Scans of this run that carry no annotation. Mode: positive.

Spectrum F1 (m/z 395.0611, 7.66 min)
80.948/0.13
327.181/0.15
336.915/0.12
337.042/0.23
337.099/1.00
338.101/0.22
338.668/0.04
354.244/0.14
367.194/0.18

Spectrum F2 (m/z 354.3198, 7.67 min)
95.079/0.10
99.062/0.10
118.027/0.11
131.083/0.07
132.091/0.08
140.088/0.06
153.168/0.06
177.130/0.07
195.993/0.08
211.092/0.09
222.056/0.13
224.952/0.13
235.123/0.06
262.176/0.05
282.995/0.08
285.246/0.05
293.323/0.07
313.235/0.14
313.286/0.22
314.242/0.10
314.279/0.14
331.303/0.76
332.294/0.34
333.307/0.04
336.254/0.05
345.319/0.06
349.307/0.08
354.318/1.00

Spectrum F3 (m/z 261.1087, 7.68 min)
218.721/0.02
261.108/1.00

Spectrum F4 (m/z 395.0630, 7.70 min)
218.965/0.05
233.084/0.11
269.217/0.09
282.024/0.06
337.103/1.00
338.096/0.24
339.135/0.10
353.278/0.11
354.274/0.11
372.203/0.11
393.225/0.05

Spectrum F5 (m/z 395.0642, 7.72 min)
83.060/0.18
177.034/0.14
337.097/1.00
338.112/0.10
339.737/0.04
371.208/0.10
372.191/0.10
393.138/0.13

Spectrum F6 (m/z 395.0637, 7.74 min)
170.983/0.06
275.081/0.08
337.066/0.11
337.105/1.00
338.026/0.07
338.098/0.13
349.203/0.07
352.370/0.11
377.327/0.09
393.182/0.09
393.281/0.09

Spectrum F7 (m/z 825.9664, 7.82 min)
225.909/0.10
233.170/0.09
245.899/0.10
319.933/0.14
331.908/0.19
337.104/0.72
340.299/0.11
355.919/0.10
366.114/0.17
381.306/0.15
412.976/0.22
413.951/0.17
475.880/0.17
509.069/0.17
573.398/0.09
581.850/0.10
583.932/0.08
673.903/0.12
693.956/0.16
695.966/0.07
730.536/0.08
789.961/0.14
804.129/0.13
821.982/0.11
822.963/0.08
823.045/0.10
824.000/0.14
825.973/1.00

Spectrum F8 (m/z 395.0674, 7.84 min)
195.111/0.14
198.852/0.08
198.986/0.11
209.061/0.11
261.098/0.06
265.062/0.07
327.885/0.11
332.341/0.15
336.745/0.05
336.965/0.06
337.037/0.08
337.101/1.00
337.992/0.05
338.108/0.23
340.112/0.09
353.281/0.09
377.217/0.09
393.296/0.06

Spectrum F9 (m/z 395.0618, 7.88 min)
80.953/0.16
195.123/0.09
233.113/0.12
302.272/0.09
337.113/1.00
338.107/0.28
351.097/0.11
355.136/0.07
359.307/0.09
377.310/0.09
378.337/0.09
395.066/0.07

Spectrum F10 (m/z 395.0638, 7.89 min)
81.069/0.10
107.055/0.10
195.122/0.14
233.078/0.06
337.103/1.00
338.115/0.07
353.282/0.14
355.174/0.10
378.318/0.04
393.238/0.10

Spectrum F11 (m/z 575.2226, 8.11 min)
221.111/0.12
243.093/0.07
252.054/0.11
261.048/0.05
261.106/0.25
262.110/0.10
263.103/0.08
264.258/0.05
337.060/0.10
337.103/1.00
338.111/0.08
365.096/0.12
365.137/0.87
366.151/0.12
367.126/0.04
373.229/0.04
403.350/0.08
413.366/0.05
417.007/0.09
432.981/0.06

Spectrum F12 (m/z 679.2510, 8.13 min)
337.103/0.45
338.104/0.12
365.135/1.00
366.139/0.17

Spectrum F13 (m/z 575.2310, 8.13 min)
121.031/0.12
261.118/0.26
262.051/0.05
263.101/0.08
265.081/0.10
318.204/0.05
337.072/0.19
337.113/0.31
338.082/0.06
338.114/0.16
358.965/0.09
365.053/0.07
365.133/1.00
366.138/0.20
367.156/0.06
375.219/0.04
395.055/0.07
482.872/0.07
487.156/0.04
512.027/0.08

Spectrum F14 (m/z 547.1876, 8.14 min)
192.978/0.08
233.081/0.13
262.108/0.04
266.997/0.08
337.023/0.05
337.061/0.27
337.104/1.00
338.094/0.19
338.125/0.08
339.099/0.10
340.853/0.06
424.325/0.07
463.198/0.07

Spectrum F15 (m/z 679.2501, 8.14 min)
337.105/0.44
338.107/0.09
365.136/1.00
366.137/0.18

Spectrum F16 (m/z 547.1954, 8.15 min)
173.084/0.08
206.964/0.09
229.999/0.12
233.028/0.05
233.067/0.20
234.083/0.12
259.123/0.05
271.000/0.09
306.158/0.09
308.194/0.05
311.045/0.08
337.022/0.12
337.113/1.00
338.111/0.38

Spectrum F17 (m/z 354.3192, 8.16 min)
113.077/0.09
131.081/0.12
140.091/0.07
145.113/0.10
147.078/0.08
163.112/0.05
193.166/0.13
267.281/0.06
285.282/0.07
286.263/0.10
295.288/0.09
313.288/0.11
314.300/0.09
329.267/0.11
331.204/0.09
331.302/1.00
332.298/0.27
333.322/0.15
349.293/0.10
354.323/0.81

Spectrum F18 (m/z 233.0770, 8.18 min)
125.103/0.06
175.076/0.08
230.062/0.02
233.077/1.00

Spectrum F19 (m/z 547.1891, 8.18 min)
195.054/0.12
231.062/0.11
232.075/0.07
233.077/0.41
234.064/0.08
303.869/0.08
337.040/0.10
337.109/1.00
338.024/0.09
338.106/0.36
339.117/0.05
365.161/0.09
489.241/0.05

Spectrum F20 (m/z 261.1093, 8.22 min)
184.094/0.12
261.109/1.00

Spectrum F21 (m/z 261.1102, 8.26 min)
93.071/0.16
261.110/1.00

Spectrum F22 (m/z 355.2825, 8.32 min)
80.950/0.15
147.080/0.09
183.103/0.08
204.121/0.05
222.059/0.18
223.201/0.10
331.305/0.43
331.411/0.13
332.321/0.12
338.332/0.13
353.258/0.14
355.277/1.00

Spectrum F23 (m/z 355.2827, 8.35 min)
117.075/0.08
149.066/0.14
222.060/0.09
311.195/0.19
313.194/0.12
327.891/0.07
331.277/0.08
331.302/0.25
332.916/0.12
333.169/0.14
334.876/0.17
346.028/0.06
353.095/0.09
353.206/0.10
355.280/1.00

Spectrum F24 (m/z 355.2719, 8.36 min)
161.024/1.00
163.075/0.73
240.030/0.79
263.080/0.70
295.280/0.57
314.816/0.40
317.273/0.60
331.264/0.61
331.302/0.94
332.301/0.77
353.176/0.60
353.220/0.49
353.245/0.39

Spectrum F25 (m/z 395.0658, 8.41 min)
184.889/0.05
195.117/0.12
201.093/0.04
225.890/0.07
234.158/0.07
256.965/0.08
289.278/0.05
336.979/0.07
337.020/0.12
337.100/1.00
338.071/0.17
338.110/0.13
339.109/0.14
349.171/0.04
372.198/0.07
377.140/0.06
377.305/0.08
393.308/0.22

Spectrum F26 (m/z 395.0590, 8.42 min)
82.946/0.11
105.066/0.16
107.966/0.17
150.035/0.27
167.033/0.20
195.119/0.31
203.052/0.06
221.117/0.15
241.209/0.20
281.073/0.13
327.173/0.13
336.690/0.15
337.059/0.23
337.107/1.00
338.105/0.83
365.248/0.23
372.215/0.12
377.324/0.10

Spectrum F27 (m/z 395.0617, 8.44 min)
82.941/0.13
160.114/0.07
161.135/0.21
179.112/0.08
311.126/0.07
333.178/0.11
337.054/0.11
337.109/1.00
338.051/0.11
338.096/0.12
338.136/0.13
353.017/0.11
393.190/0.11
393.253/0.15
393.306/0.12

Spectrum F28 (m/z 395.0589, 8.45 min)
80.941/0.13
109.105/0.15
124.117/0.12
160.120/0.14
199.029/0.05
279.130/0.13
336.937/0.06
337.109/1.00
337.244/0.10
338.115/0.14
339.086/0.06
377.346/0.12
379.318/0.10

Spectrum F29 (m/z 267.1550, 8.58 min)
109.101/1.00
220.904/0.18
223.207/0.90
249.146/0.90

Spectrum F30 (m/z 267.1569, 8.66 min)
204.067/0.18
249.151/0.20
267.154/1.00

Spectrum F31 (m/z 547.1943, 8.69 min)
152.932/0.06
174.161/0.16
193.016/0.18
202.087/0.05
233.072/0.19
234.050/0.11
238.086/0.13
279.042/0.13
305.120/0.12
323.144/0.14
335.144/0.07
337.080/0.62
337.104/1.00
338.106/0.27
338.371/0.06
338.913/0.09
339.080/0.06
339.119/0.12
365.145/0.09
435.316/0.05
493.297/0.09

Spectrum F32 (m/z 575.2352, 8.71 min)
216.198/0.16
259.079/0.15
261.103/0.43
273.143/0.16
337.053/0.07
337.111/0.43
338.011/0.18
338.054/0.18
338.109/0.27
339.119/0.12
352.796/0.10
365.132/1.00
365.726/0.06
366.143/0.34
397.347/0.08
447.301/0.11
505.256/0.07
520.280/0.13
573.496/0.12

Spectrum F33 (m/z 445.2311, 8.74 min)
105.024/0.13
162.902/0.16
225.103/0.09
233.081/0.10
234.067/0.11
235.074/0.06
259.039/0.13
268.807/0.10
287.108/0.11
315.105/0.08
333.109/0.11
343.145/0.14
359.041/0.11
361.119/0.11
362.150/0.11
371.154/0.17
389.163/0.06
390.189/0.08
392.231/0.07
398.012/0.08
427.337/0.10
443.341/0.26
445.229/1.00

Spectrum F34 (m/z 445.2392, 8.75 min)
107.972/0.12
177.035/0.09
180.067/0.13
233.084/0.10
233.116/0.12
259.019/0.12
276.881/0.11
315.077/0.11
315.101/0.10
381.408/0.05
390.165/0.11
399.792/0.09
404.967/0.09
443.127/0.12
443.231/0.13
443.295/0.05
443.326/0.16
443.371/0.04
443.399/0.06
445.236/1.00

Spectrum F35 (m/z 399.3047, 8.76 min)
200.099/0.89
230.029/0.70
337.094/1.00
338.103/0.79
338.342/0.52
343.002/0.77
346.200/0.64
397.302/0.52

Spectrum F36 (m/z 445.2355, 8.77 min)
177.028/0.12
179.070/0.13
199.143/0.10
233.067/0.13
234.068/0.12
259.017/0.17
312.828/0.14
315.086/0.13
389.154/0.11
390.171/0.16
443.335/0.13
445.236/1.00

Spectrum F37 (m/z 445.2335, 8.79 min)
183.064/0.20
184.886/0.14
184.977/0.19
217.083/0.14
233.075/0.34
303.166/0.12
315.086/0.14
316.104/0.16
389.031/0.08
389.169/0.16
390.168/0.16
401.193/0.07
443.228/0.13
443.274/0.07
443.305/0.27
443.351/0.27
443.408/0.15
445.233/1.00

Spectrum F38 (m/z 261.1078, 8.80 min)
140.117/0.09
148.932/0.14
217.854/0.06
245.130/0.10
261.105/1.00

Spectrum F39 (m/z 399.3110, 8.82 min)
191.901/0.65
259.062/0.64
337.113/0.86
338.059/0.42
338.114/1.00
339.352/0.39
359.219/0.76
382.289/0.53
397.343/0.46

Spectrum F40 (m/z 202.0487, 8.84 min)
95.083/0.20
183.144/0.18
202.050/1.00

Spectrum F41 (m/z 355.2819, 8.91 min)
105.033/0.09
177.086/0.07
188.789/0.08
222.026/0.07
227.153/0.04
289.154/0.09
294.208/0.06
319.207/0.02
334.657/0.04
353.257/0.07
355.278/1.00

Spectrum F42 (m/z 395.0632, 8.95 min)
190.886/0.12
193.142/0.11
233.091/0.11
337.103/1.00
338.050/0.07
338.103/0.20
339.109/0.08
341.255/0.06
393.137/0.13
393.301/0.09

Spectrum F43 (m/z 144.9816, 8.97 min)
103.942/0.12
121.964/0.78
131.957/0.13
132.112/0.12
144.981/1.00

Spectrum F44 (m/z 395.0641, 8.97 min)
159.126/0.11
184.982/0.14
325.251/0.10
337.052/0.16
337.102/1.00
338.077/0.08
338.106/0.26
339.103/0.10
370.902/0.04
377.372/0.06
393.354/0.09

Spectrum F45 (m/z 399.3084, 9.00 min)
163.065/0.04
213.017/0.08
216.920/0.08
271.062/0.07
337.106/0.18
338.115/0.07
392.229/0.10
397.178/0.07
397.221/0.03
397.280/0.07
399.307/1.00

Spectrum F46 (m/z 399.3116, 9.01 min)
299.158/1.00
337.197/0.50
337.907/0.24
339.160/0.59
339.826/0.71
397.327/0.53
397.425/0.55

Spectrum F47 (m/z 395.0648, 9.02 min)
80.936/0.13
83.065/0.19
160.123/0.12
185.138/0.11
200.994/0.16
252.716/0.10
260.008/0.11
322.207/0.12
323.217/0.20
330.315/0.14
337.110/1.00
338.109/0.43
338.271/0.07
340.989/0.09
347.243/0.13
353.020/0.16
377.179/0.07
377.329/0.13
393.221/0.33

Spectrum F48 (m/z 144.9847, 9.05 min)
121.958/1.00
123.968/0.21
131.914/0.14

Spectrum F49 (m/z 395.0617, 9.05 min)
159.107/0.15
215.184/0.13
275.266/0.13
330.123/0.10
337.038/0.19
337.074/0.48
337.104/1.00
337.197/0.05
338.118/0.24
340.363/0.05
377.332/0.11
393.236/0.22

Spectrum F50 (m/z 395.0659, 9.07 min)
89.061/0.29
131.085/0.21
147.118/0.55
180.166/0.18
191.184/0.10
195.120/0.19
229.113/0.23
231.207/0.29
275.277/0.14
320.967/0.21
324.089/0.34
336.899/0.13
337.098/1.00
338.034/0.17
338.093/0.23
338.940/0.04
339.122/0.29
377.324/0.20
378.301/0.16
393.295/0.25

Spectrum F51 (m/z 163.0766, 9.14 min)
105.029/1.00
151.014/0.12

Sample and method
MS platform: maXis
Run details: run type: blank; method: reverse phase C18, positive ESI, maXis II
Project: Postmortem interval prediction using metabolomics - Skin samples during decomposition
